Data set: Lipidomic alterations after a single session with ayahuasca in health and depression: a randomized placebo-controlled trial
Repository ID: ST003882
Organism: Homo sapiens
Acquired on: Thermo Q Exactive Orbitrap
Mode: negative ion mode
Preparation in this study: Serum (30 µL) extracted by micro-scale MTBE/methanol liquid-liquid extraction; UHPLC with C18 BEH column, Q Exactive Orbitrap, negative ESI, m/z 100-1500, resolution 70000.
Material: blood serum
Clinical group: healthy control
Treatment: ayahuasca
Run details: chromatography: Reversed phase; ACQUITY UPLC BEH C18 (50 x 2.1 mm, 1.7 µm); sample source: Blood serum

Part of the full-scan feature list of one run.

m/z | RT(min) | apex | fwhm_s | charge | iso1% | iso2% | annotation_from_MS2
657.3715 | 10.51 | 1.9e6 | 21 | - | - | - |
659.3716 | 10.51 | 5.9e5 | 13 | - | - | - |
490.8734 | 10.51 | 5.5e5 | 31 | - | - | - |
543.3205 | 10.51 | 5.5e5 | 20 | - | - | - |
513.3025 | 10.52 | 1.0e7 | 26 | 1 | 34 | 43 |
477.3258 | 10.52 | 3.6e6 | 31 | - | - | - |
633.3272 | 10.52 | 9.1e5 | 13 | 1 | 42 | - |
374.8946 | 10.53 | 1.6e6 | 41 | - | - | - |
597.3498 | 10.53 | 7.6e5 | 19 | - | - | - |
187.0099 | 10.53 | 5.6e5 | 51 | - | - | - |
537.3471 | 10.54 | 1.1e8 | 31 | 1 | 41 | 12 |
525.3303 | 10.54 | 1.1e6 | 28 | - | - | - |
210.9318 | 10.54 | 7.2e5 | 45 | - | - | - |
370.8689 | 10.54 | 6.7e5 | 30 | - | - | - |
330.8928 | 10.54 | 6.7e5 | 38 | - | - | - |
561.2874 | 10.54 | 6.2e5 | 10 | - | - | - |
547.3128 | 10.54 | 5.9e5 | 38 | - | - | - |
451.2920 | 10.55 | 7.9e6 | 41 | 1 | 27 | - |
154.9474 | 10.55 | 4.4e6 | 51 | - | - | - |
524.3336 | 10.55 | 3.3e6 | 32 | - | - | - |
542.3192 | 10.55 | 2.1e6 | 20 | - | - | - |
233.9243 | 10.55 | 9.4e5 | 44 | - | - | - |
546.2590 | 10.55 | 7.2e5 | 30 | - | - | - |
611.3656 | 10.55 | 6.2e5 | 16 | - | - | - |
543.2302 | 10.55 | 6.1e5 | 19 | - | - | - |
441.2632 | 10.57 | 1.5e7 | 47 | 1 | 28 | 39 |
352.9292 | 10.57 | 2.3e6 | 50 | - | - | - |
208.9347 | 10.57 | 1.8e6 | 45 | - | - | - |
673.3486 | 10.57 | 8.5e5 | 26 | 1 | 50 | - |
521.2374 | 10.57 | 6.4e5 | 23 | - | - | - |
381.3739 | 10.57 | 5.7e5 | 19 | - | - | - |
389.3095 | 10.58 | 5.2e6 | 121 | - | - | - |
519.2792 | 10.58 | 2.3e6 | 57 | - | - | - |
314.9280 | 10.58 | 2.2e6 | 41 | - | - | - |
254.9611 | 10.58 | 1.8e6 | 42 | - | - | - |
470.2797 | 10.58 | 1.2e6 | 35 | - | - | - |
414.8870 | 10.58 | 1.1e6 | 38 | - | - | - |
292.9461 | 10.58 | 7.4e5 | 33 | - | - | - |
483.2637 | 10.58 | 6.0e5 | 25 | - | - | - |
336.9645 | 10.59 | 5.8e5 | 39 | - | - | - |
236.9923 | 10.60 | 2.4e6 | 64 | - | - | - |
818.5928 | 10.60 | 1.1e6 | 30 | - | - | - |
250.9817 | 10.60 | 6.2e5 | 44 | - | - | - |
434.9322 | 10.64 | 8.9e5 | 46 | - | - | - |
627.3425 | 10.65 | 3.1e6 | 23 | - | - | - |
215.0051 | 10.65 | 2.5e6 | 64 | - | - | - |
270.9262 | 10.65 | 9.3e5 | 53 | - | - | - |
666.3185 | 10.65 | 9.2e5 | 21 | 1 | 42 | - |
520.2819 | 10.65 | 8.4e5 | 46 | - | - | - |
400.9987 | 10.65 | 8.2e5 | 50 | - | - | - |
538.9987 | 10.65 | 8.1e5 | 101 | - | - | - |
434.8614 | 10.65 | 7.8e5 | 33 | - | - | - |
336.9098 | 10.65 | 6.8e5 | 40 | - | - | - |
451.4527 | 10.65 | 5.6e5 | 12 | - | - | - |
687.3641 | 10.66 | 9.8e6 | 23 | 1 | 56 | 28 |
690.3383 | 10.66 | 3.5e6 | 23 | 1 | 53 | 27 |
741.3354 | 10.66 | 1.3e6 | 21 | - | - | - |
605.4800 | 10.67 | 2.4e6 | 6 | 1 | 43 | - |
566.3807 | 10.68 | 1.0e6 | 26 | - | - | - |
232.9791 | 10.68 | 8.5e5 | 40 | - | - | - |
218.9993 | 10.68 | 6.7e5 | 43 | - | - | - |
663.3197 | 10.69 | 3.6e6 | 22 | 1 | 53 | 55 |
142.0202 | 10.69 | 3.0e6 | 121 | - | - | - |
305.0233 | 10.69 | 2.6e6 | 105 | - | - | - |
747.3312 | 10.69 | 1.8e6 | 23 | 1 | 64 | - |
628.3440 | 10.69 | 1.7e6 | 24 | 1 | 59 | 22 |
742.3376 | 10.69 | 7.4e5 | 16 | - | - | - |
762.5084 | 10.69 | 7.1e5 | 6 | 1 | 50 | - |
465.4677 | 10.69 | 6.9e5 | 13 | - | - | - |
723.2868 | 10.69 | 6.5e5 | 24 | 1 | 60 | - |
274.9719 | 10.71 | 1.1e6 | 56 | - | - | - |
412.8956 | 10.71 | 7.7e5 | 43 | - | - | - |
358.9461 | 10.71 | 6.0e5 | 53 | - | - | - |
219.0070 | 10.72 | 1.1e6 | 97 | - | - | - |
565.3784 | 10.73 | 2.4e6 | 28 | - | - | - |
633.6194 | 10.74 | 1.0e6 | 11 | - | - | - |
217.0392 | 10.74 | 9.2e5 | 91 | - | - | - |
228.0403 | 10.74 | 6.3e5 | 134 | - | - | - |
395.3895 | 10.75 | 7.9e5 | 9 | 1 | 38 | - |
456.9957 | 10.77 | 2.0e6 | 94 | - | - | - |
677.5359 | 10.77 | 9.1e5 | 4 | 1 | 34 | - |
837.3266 | 10.77 | 5.9e5 | 21 | - | - | - |
239.0597 | 10.78 | 8.8e5 | 41 | - | - | - |
143.0211 | 10.78 | 6.4e5 | 86 | - | - | - |
819.5960 | 10.78 | 5.8e5 | 30 | - | - | - |
374.9923 | 10.79 | 4.1e6 | 93 | - | - | - |
353.0138 | 10.79 | 9.8e5 | 88 | - | - | - |
299.0062 | 10.80 | 1.3e7 | 133 | - | - | - |
223.0201 | 10.80 | 3.4e6 | 102 | - | - | - |
136.9912 | 10.80 | 1.0e6 | 116 | - | - | - |
137.0275 | 10.80 | 8.9e5 | 38 | - | - | - |
217.0140 | 10.80 | 5.7e5 | 52 | - | - | - |
418.9133 | 10.82 | 6.0e5 | 48 | - | - | - |
299.0809 | 10.84 | 2.0e6 | 116 | - | - | - |
318.9955 | 10.84 | 6.1e5 | 41 | - | - | - |
381.0094 | 10.85 | 5.1e6 | 120 | - | - | - |
627.5210 | 10.86 | 6.8e5 | 5 | 1 | 47 | - |
387.0263 | 10.87 | 1.1e6 | 100 | - | - | - |
379.2527 | 10.87 | 6.5e5 | 66 | - | - | - |
409.4052 | 10.87 | 6.2e5 | 14 | - | - | - |
623.5735 | 10.87 | 5.7e5 | 5 | - | - | - |
493.4993 | 10.88 | 6.6e5 | 11 | 1 | 43 | - |
675.6663 | 10.89 | 1.0e6 | 10 | 1 | 51 | - |
679.5521 | 10.89 | 8.0e5 | 6 | 1 | 54 | - |
529.4629 | 10.94 | 5.7e5 | 5 | - | - | - |
507.5145 | 10.95 | 8.5e5 | 9 | 1 | 37 | - |
609.3866 | 10.98 | 9.8e5 | 21 | 1 | 44 | - |
463.0127 | 10.99 | 1.9e6 | 109 | - | - | - |
655.5518 | 10.99 | 8.3e5 | 4 | 1 | 33 | - |
651.6051 | 11.00 | 1.3e6 | 5 | 1 | 50 | - | C40H79N2O4-
423.4210 | 11.00 | 8.3e5 | 8 | 1 | 28 | - |
654.5801 | 11.00 | 6.9e5 | 6 | - | - | - |
746.5141 | 11.01 | 5.8e5 | 9 | - | - | - |
706.6360 | 11.01 | 5.8e5 | 6 | - | - | - |
137.0275 | 11.03 | 9.2e5 | 16 | - | - | - |
683.5945 | 11.03 | 8.6e5 | 90 | 1 | 42 | - |
717.7135 | 11.03 | 8.5e5 | 10 | 1 | 56 | - |
382.0127 | 11.03 | 6.7e5 | 74 | - | - | - |
535.5462 | 11.06 | 7.4e5 | 9 | 1 | 48 | - |
913.5572 | 11.11 | 6.1e5 | 13 | 1 | 78 | 42 |
708.6519 | 11.11 | 6.0e5 | 4 | 1 | 63 | - |
389.2734 | 11.12 | 1.3e6 | 5 | 1 | 24 | - |
773.5979 | 11.12 | 7.8e5 | 5 | 1 | 48 | - |
549.5616 | 11.12 | 7.2e5 | 10 | 1 | 52 | - |
833.5453 | 11.13 | 6.4e5 | 13 | - | - | - |
829.5465 | 11.15 | 4.1e6 | 18 | 1 | 69 | - |
856.5617 | 11.15 | 2.7e6 | 19 | 1 | 73 | - |
198.0482 | 11.15 | 6.6e5 | 56 | - | - | - |
907.5628 | 11.16 | 9.8e5 | 19 | 1 | 66 | 44 |
935.5943 | 11.16 | 8.5e5 | 14 | - | - | - |
1039.5297 | 11.16 | 6.6e5 | 15 | 1 | 76 | 81 |
853.5908 | 11.19 | 1.0e7 | 16 | 1 | 69 | 32 |
793.5673 | 11.19 | 1.5e6 | 14 | 1 | 53 | 33 |
198.0523 | 11.19 | 6.8e5 | 106 | - | - | - |
759.7601 | 11.19 | 6.7e5 | 10 | - | - | - |
936.5952 | 11.19 | 6.3e5 | 14 | - | - | - |
545.0157 | 11.19 | 5.9e5 | 79 | - | - | - |
831.5456 | 11.21 | 2.6e6 | 18 | 1 | 55 | - |
137.0274 | 11.22 | 7.9e5 | 5 | - | - | - |
577.5928 | 11.22 | 7.8e5 | 8 | - | - | - |
979.5607 | 11.23 | 6.3e5 | 14 | 1 | 66 | - |
715.5862 | 11.25 | 1.5e6 | 18 | - | - | - |
985.5976 | 11.25 | 1.0e6 | 16 | 1 | 74 | 55 |
591.6085 | 11.25 | 6.6e5 | 9 | 1 | 47 | - |
779.5894 | 11.27 | 8.6e6 | 20 | 1 | 43 | 14 |
895.6379 | 11.27 | 8.0e5 | 11 | 1 | 61 | 45 |
778.6173 | 11.28 | 4.2e6 | 15 | - | - | - |
761.5979 | 11.28 | 2.0e6 | 21 | 1 | 61 | - |
865.6071 | 11.28 | 1.2e6 | 16 | - | - | - |
722.5137 | 11.28 | 7.6e5 | 9 | 1 | 49 | - |
220.1788 | 11.29 | 7.4e5 | 110 | - | - | - |
197.0487 | 11.30 | 1.2e7 | 129 | - | - | - | C6H13O5S-
857.6154 | 11.31 | 8.6e5 | 11 | - | - | - |
619.6399 | 11.31 | 7.1e5 | 7 | 1 | 50 | - |
775.6134 | 11.33 | 6.0e7 | 19 | 1 | 63 | 26 |
778.5878 | 11.33 | 1.4e7 | 22 | - | - | - |
751.5691 | 11.33 | 8.2e6 | 19 | 1 | 57 | 54 |
928.5998 | 11.33 | 2.2e6 | 9 | 1 | 81 | 35 |
901.5862 | 11.33 | 1.8e6 | 16 | 1 | 72 | 92 |
804.6471 | 11.33 | 1.1e6 | 17 | - | - | - |
716.5877 | 11.33 | 9.0e5 | 19 | 1 | 58 | - |
979.6041 | 11.33 | 6.9e5 | 10 | 1 | 68 | - |
925.6306 | 11.34 | 4.7e6 | 17 | 1 | 84 | 46 |
829.5851 | 11.34 | 1.8e6 | 15 | 1 | 69 | 21 |
866.6093 | 11.34 | 8.2e5 | 13 | - | - | - |
841.5908 | 11.34 | 6.2e5 | 10 | 1 | 53 | - |
633.6556 | 11.36 | 5.5e5 | 9 | - | - | - |
803.6447 | 11.38 | 1.9e6 | 16 | - | - | - |
137.0276 | 11.46 | 8.4e5 | 66 | - | - | - |
421.2995 | 11.49 | 1.0e6 | 91 | - | - | - |
393.2679 | 11.49 | 8.1e5 | 86 | - | - | - |
279.9180 | 11.54 | 1.5e6 | 3 | - | - | - |
297.2436 | 11.77 | 2.0e6 | 94 | - | - | - |
279.9181 | 11.77 | 8.6e5 | 5 | - | - | - |
365.2672 | 11.78 | 1.5e6 | 141 | - | - | - |
686.5693 | 11.78 | 7.4e5 | 74 | - | - | - |
417.2126 | 11.81 | 1.0e6 | 101 | - | - | - |
357.1921 | 11.83 | 5.9e5 | 92 | - | - | - |
192.1395 | 11.83 | 5.6e5 | 111 | - | - | - |
415.2340 | 11.85 | 6.9e5 | 66 | - | - | - |
283.1917 | 11.85 | 5.9e5 | 105 | - | - | - |
301.1657 | 11.85 | 5.5e5 | 82 | - | - | - |
329.1608 | 11.87 | 7.2e5 | 82 | - | - | - |
423.3846 | 11.88 | 7.7e5 | 84 | - | - | - |
345.1557 | 11.88 | 6.1e5 | 103 | - | - | - |
241.1447 | 11.88 | 6.0e5 | 87 | - | - | - |
283.2644 | 11.89 | 1.9e7 | 105 | - | - | - |
393.1713 | 11.89 | 1.1e6 | 125 | 1 | 31 | - |
381.3376 | 11.89 | 8.6e5 | 92 | - | - | - |
297.2800 | 11.89 | 5.8e5 | 92 | - | - | - |
255.2331 | 11.90 | 1.6e7 | 116 | - | - | - |
299.2592 | 11.90 | 3.1e6 | 108 | - | - | - |
199.1704 | 11.90 | 1.8e6 | 115 | - | - | - | C12H23O2-
269.2488 | 11.90 | 1.7e6 | 101 | - | - | - |
337.2362 | 11.90 | 1.2e6 | 128 | - | - | - |
185.1547 | 11.90 | 8.5e5 | 103 | - | - | - |
259.1552 | 11.90 | 6.2e5 | 105 | - | - | - |
171.1027 | 11.91 | 1.5e6 | 125 | - | - | - | C9H15O3-
213.1861 | 11.92 | 1.2e6 | 100 | - | - | - |
300.2627 | 11.94 | 6.4e5 | 87 | - | - | - |
227.2017 | 11.95 | 2.9e6 | 118 | - | - | - | C14H27O2-
257.1397 | 11.95 | 8.6e5 | 87 | - | - | - |
373.1870 | 11.95 | 7.1e5 | 88 | - | - | - |
379.1553 | 11.95 | 6.6e5 | 100 | - | - | - |
359.1715 | 11.95 | 6.6e5 | 109 | - | - | - |
421.2030 | 11.95 | 6.4e5 | 104 | - | - | - |
387.2028 | 11.96 | 6.2e5 | 94 | - | - | - |
298.1566 | 11.98 | 1.0e6 | 106 | - | - | - |
155.0714 | 11.98 | 6.8e5 | 106 | - | - | - |
256.2365 | 12.02 | 2.5e6 | 107 | - | - | - |
659.5505 | 12.02 | 7.8e5 | 98 | - | - | - |
241.2174 | 12.03 | 2.5e6 | 112 | - | - | - | C15H29O2-
327.2541 | 12.03 | 6.7e5 | 97 | - | - | - |
389.1822 | 12.03 | 5.8e5 | 67 | - | - | - |
284.2678 | 12.05 | 3.6e6 | 112 | - | - | - |
312.1722 | 12.06 | 2.6e6 | 110 | - | - | - |
431.2287 | 12.06 | 6.7e5 | 50 | - | - | - |
144.0455 | 12.06 | 5.8e5 | 126 | - | - | - |
213.1497 | 12.07 | 1.7e6 | 112 | - | - | - |
401.2184 | 12.09 | 5.8e5 | 91 | - | - | - |
281.2487 | 12.10 | 9.9e5 | 97 | - | - | - |
226.1450 | 12.10 | 5.9e5 | 96 | - | - | - |
269.2124 | 12.12 | 8.5e5 | 92 | - | - | - |
178.1238 | 12.15 | 5.6e5 | 87 | - | - | - |
265.1481 | 12.16 | 2.1e6 | 101 | - | - | - | C12H25O4S-
293.1760 | 12.16 | 1.6e6 | 105 | - | - | - |
143.0713 | 12.16 | 6.9e5 | 124 | - | - | - |
171.1391 | 12.18 | 2.4e6 | 163 | - | - | - |
285.2073 | 12.18 | 5.7e5 | 104 | - | - | - |
143.1077 | 12.19 | 2.0e6 | 393 | - | - | - | C8H15O2-
331.1400 | 12.20 | 7.0e5 | 107 | - | - | - |
271.2281 | 12.20 | 6.0e5 | 90 | - | - | - |
248.0801 | 12.20 | 5.6e5 | 97 | - | - | - |
207.0122 | 12.21 | 1.8e6 | 119 | - | - | - |
369.3010 | 12.21 | 6.5e5 | 86 | - | - | - |
255.1968 | 12.23 | 1.5e6 | 102 | - | - | - |
201.1133 | 12.23 | 7.6e5 | 121 | - | - | - | C10H17O4-
185.0820 | 12.27 | 7.1e5 | 118 | - | - | - |
331.1764 | 12.28 | 5.5e5 | 107 | - | - | - |
243.1238 | 12.30 | 7.3e5 | 102 | - | - | - |
313.1651 | 12.31 | 1.1e6 | 110 | - | - | - |
341.1961 | 12.31 | 5.8e5 | 97 | - | - | - |
339.2904 | 12.32 | 1.0e6 | 92 | - | - | - |
112.9857 | 12.34 | 4.9e6 | 127 | - | - | - |
327.1804 | 12.34 | 7.9e5 | 110 | - | - | - |
315.1452 | 12.34 | 7.1e5 | 108 | - | - | - |
297.1531 | 12.36 | 5.4e6 | 114 | - | - | - |
241.1083 | 12.36 | 9.2e5 | 121 | - | - | - |
325.1843 | 12.37 | 1.4e7 | 113 | - | - | - | C18H29O3S-
311.1688 | 12.37 | 1.4e7 | 114 | - | - | - | C17H27O3S-
339.1999 | 12.37 | 6.9e6 | 114 | 1 | 23 | - |
407.1869 | 12.43 | 1.0e6 | 108 | - | - | - |
185.0278 | 12.44 | 1.9e6 | 104 | - | - | - | C8H9O3S-
317.1606 | 12.45 | 7.4e5 | 110 | - | - | - |
326.1878 | 12.51 | 2.7e6 | 115 | - | - | - |
199.0977 | 12.52 | 7.0e5 | 101 | - | - | - |
279.9180 | 12.55 | 9.0e5 | 4 | - | - | - |
139.0071 | 12.59 | 1.5e6 | 110 | - | - | - | C3H7O4S-
215.0926 | 12.59 | 1.0e6 | 126 | - | - | - |
271.1190 | 12.59 | 6.2e5 | 122 | - | - | - |
126.9872 | 12.59 | 6.1e5 | 107 | - | - | - |
217.1082 | 12.60 | 6.1e5 | 123 | - | - | - |
299.1498 | 12.61 | 7.1e5 | 94 | - | - | - |
273.1346 | 12.62 | 8.4e5 | 117 | - | - | - |
279.0393 | 12.67 | 8.3e5 | 115 | - | - | - |
124.9914 | 12.68 | 1.2e7 | 115 | - | - | - |
405.2679 | 12.69 | 6.1e5 | 74 | - | - | - |
239.0962 | 12.89 | 1.0e6 | 89 | - | - | - |
209.9491 | 12.97 | 1.5e7 | 16 | 1 | 12 | 13 |
279.9180 | 12.97 | 1.3e6 | 5 | - | - | - |
184.9273 | 12.97 | 7.1e5 | 12 | - | - | - |
182.9301 | 12.98 | 1.7e6 | 14 | - | - | - |
198.9077 | 12.98 | 6.0e5 | 14 | - | - | - |
204.0001 | 13.01 | 6.7e5 | 35 | - | - | - |
225.9267 | 13.04 | 1.0e6 | 19 | - | - | - |
168.9142 | 13.04 | 8.3e5 | 30 | - | - | - |
129.0194 | 13.04 | 6.1e5 | 55 | - | - | - |
483.3101 | 13.07 | 1.1e6 | 30 | - | - | - |
273.0983 | 13.07 | 5.6e5 | 15 | - | - | - |
510.3287 | 13.08 | 6.9e5 | 41 | - | - | - |
467.3129 | 13.08 | 6.1e5 | 8 | - | - | - |
170.9112 | 13.08 | 6.1e5 | 24 | - | - | - |
188.0354 | 13.08 | 6.0e5 | 17 | - | - | - |
353.0137 | 13.12 | 1.4e6 | 24 | - | - | - |
513.3023 | 13.12 | 1.2e6 | 22 | 1 | 32 | 35 |
441.2631 | 13.13 | 1.0e7 | 21 | 1 | 27 | 39 |
468.2819 | 13.13 | 6.4e6 | 21 | 1 | 28 | 6 |
195.9331 | 13.13 | 1.1e6 | 30 | - | - | - |
540.3216 | 13.13 | 9.2e5 | 31 | - | - | - |
245.1030 | 13.14 | 9.0e5 | 24 | - | - | - |
259.1189 | 13.14 | 5.7e5 | 90 | - | - | - |
269.0885 | 13.15 | 1.3e6 | 110 | - | - | - |
202.9969 | 13.15 | 1.0e6 | 21 | - | - | - |
229.1080 | 13.19 | 6.0e5 | 115 | - | - | - |
119.9470 | 13.21 | 2.5e6 | 32 | - | - | - |
158.9755 | 13.21 | 1.5e6 | 68 | - | - | - |
173.0455 | 13.21 | 1.0e6 | 73 | - | - | - |
118.9696 | 13.21 | 1.0e6 | 24 | - | - | - |
465.3074 | 13.22 | 2.0e7 | 23 | 1 | 29 | 6 |
159.0662 | 13.22 | 1.3e6 | 97 | - | - | - |
115.9208 | 13.22 | 1.1e6 | 66 | - | - | - |
519.2792 | 13.22 | 9.2e5 | 17 | 1 | 44 | - |
362.9819 | 13.22 | 8.7e5 | 15 | - | - | - |
387.0263 | 13.23 | 2.2e6 | 14 | 1 | 15 | - |
280.9794 | 13.23 | 7.0e5 | 13 | - | - | - |
405.2862 | 13.23 | 6.6e5 | 15 | - | - | - |
306.0266 | 13.23 | 5.5e5 | 14 | - | - | - |
116.9725 | 13.26 | 3.0e6 | 22 | - | - | - |
143.9914 | 13.26 | 2.5e6 | 24 | - | - | - |
157.0506 | 13.26 | 1.9e6 | 14 | - | - | - |
355.0106 | 13.26 | 6.9e5 | 23 | - | - | - |
223.0200 | 13.27 | 3.9e6 | 21 | 1 | 9 | - |
305.0232 | 13.27 | 3.8e6 | 16 | - | - | - |
142.0202 | 13.27 | 3.0e6 | 41 | 1 | 19 | - |
469.0293 | 13.27 | 7.2e5 | 13 | - | - | - |
520.9708 | 13.27 | 6.8e5 | 15 | - | - | - |
227.0530 | 13.27 | 6.3e5 | 14 | - | - | - |
145.0506 | 13.28 | 3.3e6 | 21 | - | - | - |
143.0349 | 13.28 | 6.1e5 | 15 | - | - | - |
750.5445 | 13.28 | 5.9e5 | 6 | 1 | 51 | - |
451.2918 | 13.29 | 1.4e6 | 17 | 1 | 33 | - |
301.9807 | 13.29 | 1.4e6 | 24 | - | - | - |
383.9838 | 13.29 | 1.2e6 | 20 | - | - | - |
141.0169 | 13.31 | 7.5e7 | 41 | - | - | - |
121.9441 | 13.31 | 8.2e5 | 32 | - | - | - |
627.0186 | 13.31 | 7.4e5 | 11 | - | - | - |
465.9868 | 13.31 | 6.7e5 | 15 | - | - | - |
291.0076 | 13.31 | 6.6e5 | 13 | - | - | - |
276.9587 | 13.31 | 6.4e5 | 24 | - | - | - |
230.0281 | 13.31 | 6.4e5 | 9 | - | - | - |
219.9775 | 13.32 | 3.4e6 | 57 | - | - | - |
356.9649 | 13.32 | 1.9e6 | 22 | 1 | 13 | 38 |
274.9619 | 13.32 | 1.8e6 | 24 | - | - | - |
545.0154 | 13.32 | 1.6e6 | 17 | 1 | 15 | - |
438.9677 | 13.32 | 1.2e6 | 16 | - | - | - |
400.9985 | 13.32 | 8.5e5 | 17 | - | - | - |
137.0275 | 13.32 | 7.3e5 | 13 | - | - | - |
463.0126 | 13.33 | 4.2e6 | 19 | 1 | 13 | - |
366.9935 | 13.35 | 2.1e6 | 13 | 1 | 13 | - |
176.9810 | 13.35 | 9.6e5 | 54 | - | - | - |
530.9997 | 13.35 | 6.1e5 | 14 | - | - | - |
381.0093 | 13.36 | 1.1e7 | 22 | 1 | 13 | - |
192.9586 | 13.36 | 7.2e6 | 35 | 1 | 5 | 32 |
448.9966 | 13.38 | 1.2e6 | 15 | - | - | - |
352.9291 | 13.38 | 1.2e6 | 14 | - | - | - |
606.9859 | 13.39 | 7.3e5 | 11 | - | - | - |
127.0013 | 13.40 | 3.5e6 | 17 | - | - | - |
284.9906 | 13.40 | 2.9e6 | 14 | 1 | 7 | - |
285.0261 | 13.40 | 8.5e5 | 22 | - | - | - |
202.9875 | 13.41 | 1.0e7 | 23 | - | - | - |
236.9923 | 13.41 | 2.5e6 | 16 | - | - | - |
350.9478 | 13.41 | 1.6e6 | 15 | - | - | - |
524.9827 | 13.41 | 1.4e6 | 10 | - | - | - |
432.9508 | 13.41 | 1.0e6 | 19 | - | - | - |
269.0131 | 13.41 | 6.9e5 | 11 | - | - | - |
396.9832 | 13.41 | 5.7e5 | 15 | - | - | - |
360.9767 | 13.43 | 2.6e6 | 12 | 1 | 9 | - |
187.0098 | 13.43 | 1.6e6 | 19 | - | - | - |
344.9990 | 13.43 | 1.1e6 | 11 | - | - | - |
284.0300 | 13.43 | 9.7e5 | 20 | - | - | - |
377.9667 | 13.43 | 8.8e5 | 15 | - | - | - |
514.9540 | 13.43 | 6.4e5 | 16 | - | - | - |
459.9701 | 13.43 | 6.4e5 | 17 | - | - | - |
447.0350 | 13.43 | 6.2e5 | 19 | - | - | - |
476.9845 | 13.44 | 1.8e6 | 11 | 1 | 26 | 34 |
442.9798 | 13.44 | 1.7e6 | 11 | - | - | - |
568.9483 | 13.44 | 1.0e6 | 10 | - | - | - |
600.9692 | 13.44 | 6.7e5 | 7 | - | - | - |
460.9885 | 13.44 | 6.3e5 | 14 | - | - | - |
217.0874 | 13.44 | 6.1e5 | 22 | - | - | - |
299.0061 | 13.45 | 3.0e7 | 26 | 1 | 9 | 1 |
621.0017 | 13.45 | 2.1e6 | 18 | 1 | 22 | - |
217.0118 | 13.45 | 1.1e6 | 24 | - | - | - |
254.9488 | 13.45 | 1.0e6 | 13 | - | - | - |
574.9504 | 13.45 | 6.4e5 | 10 | 1 | 51 | 37 |
237.9928 | 13.45 | 5.9e5 | 9 | - | - | - |
456.9956 | 13.46 | 1.4e7 | 15 | 1 | 13 | 3 |
538.9985 | 13.46 | 5.8e6 | 15 | 1 | 19 | 4 |
283.0287 | 13.46 | 5.8e6 | 24 | - | - | - |
614.9846 | 13.46 | 4.8e6 | 13 | 1 | 18 | 4 |
441.0179 | 13.46 | 3.0e6 | 15 | 1 | 30 | 18 |
365.0315 | 13.46 | 1.4e6 | 21 | 1 | 26 | - |
378.9850 | 13.46 | 1.3e6 | 15 | - | - | - |
703.0047 | 13.46 | 8.3e5 | 17 | 1 | 37 | - |
334.9703 | 13.46 | 7.8e5 | 12 | - | - | - |
501.0264 | 13.46 | 7.5e5 | 9 | 1 | 41 | - |
302.9990 | 13.46 | 7.1e5 | 22 | - | - | - |
778.9911 | 13.46 | 6.7e5 | 16 | - | - | - |
682.9721 | 13.46 | 6.4e5 | 9 | - | - | - |
374.9922 | 13.48 | 3.1e7 | 18 | 1 | 11 | 2 |
532.9815 | 13.48 | 5.3e6 | 16 | 1 | 17 | - |
517.0037 | 13.48 | 2.8e6 | 13 | 1 | 26 | 15 |
523.0209 | 13.48 | 1.4e6 | 12 | - | - | - |
599.0072 | 13.48 | 1.4e6 | 13 | 1 | 30 | 19 |
681.0104 | 13.48 | 6.7e5 | 13 | - | - | - |
217.0030 | 13.49 | 2.2e8 | 29 | 1 | 6 | - |
201.0255 | 13.49 | 3.7e7 | 26 | 1 | 10 | 14 |
359.0148 | 13.49 | 1.2e7 | 15 | 1 | 23 | 15 |
696.9880 | 13.49 | 2.1e6 | 14 | 1 | 21 | - |
690.9708 | 13.49 | 1.3e6 | 15 | 1 | 24 | - |
